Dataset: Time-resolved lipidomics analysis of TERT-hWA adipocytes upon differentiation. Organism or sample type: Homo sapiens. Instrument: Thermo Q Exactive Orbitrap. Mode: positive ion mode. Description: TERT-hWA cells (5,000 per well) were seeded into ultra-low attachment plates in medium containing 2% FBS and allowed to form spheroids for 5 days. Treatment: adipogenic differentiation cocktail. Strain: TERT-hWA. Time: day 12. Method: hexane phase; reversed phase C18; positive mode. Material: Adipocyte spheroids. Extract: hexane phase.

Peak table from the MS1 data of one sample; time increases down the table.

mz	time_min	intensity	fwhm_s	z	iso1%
898.737	22.91	7.8e4	63	-	-
984.897	22.96	2.2e5	27	1	70
576.536	22.96	1.9e5	326	-	-
866.819	22.96	1.2e5	27	1	59
979.812	22.96	1.2e5	22	1	78
989.852	22.96	8.8e4	19	1	68
332.280	22.96	8.7e4	713	-	-
836.809	23.00	1.8e5	19	1	73
841.764	23.00	1.2e5	16	-	-
325.221	23.00	5.7e4	79	-	-
750.795	23.05	8.2e4	352	-	-
334.837	23.05	4.7e4	36	-	-
363.930	23.09	8.2e4	368	-	-
953.795	23.14	2.0e5	22	1	62
351.100	23.14	1.3e5	253	-	-
286.202	23.14	4.9e4	74	-	-
308.207	23.14	4.3e4	33	-	-
434.781	23.18	5.8e4	16	-	-
267.232	23.23	4.9e4	55	-	-
810.793	23.28	8.5e4	11	-	-
285.965	23.28	5.1e4	52	-	-
606.788	23.32	5.3e4	47	-	-
916.871	23.37	1.1e5	14	1	58
604.791	23.37	5.9e4	224	-	-
291.194	23.37	4.9e4	84	-	-
310.913	23.37	4.8e4	33	-	-
577.540	23.46	8.3e4	286	-	-
777.813	23.46	5.1e4	27	-	-
368.426	23.46	5.0e4	19	-	-
631.810	23.50	5.5e4	124	-	-
672.779	23.50	4.2e4	22	-	-
927.779	23.55	1.1e5	19	1	59
402.358	23.55	4.7e4	38	-	-
335.256	23.55	3.9e4	17	-	-
946.881	23.59	1.0e5	30	1	67
896.800	23.59	5.7e4	57	-	-
455.314	23.59	5.4e4	25	-	-
284.222	23.59	4.9e4	35	-	-
310.201	23.59	4.2e4	22	-	-
352.983	23.64	5.5e4	283	-	-
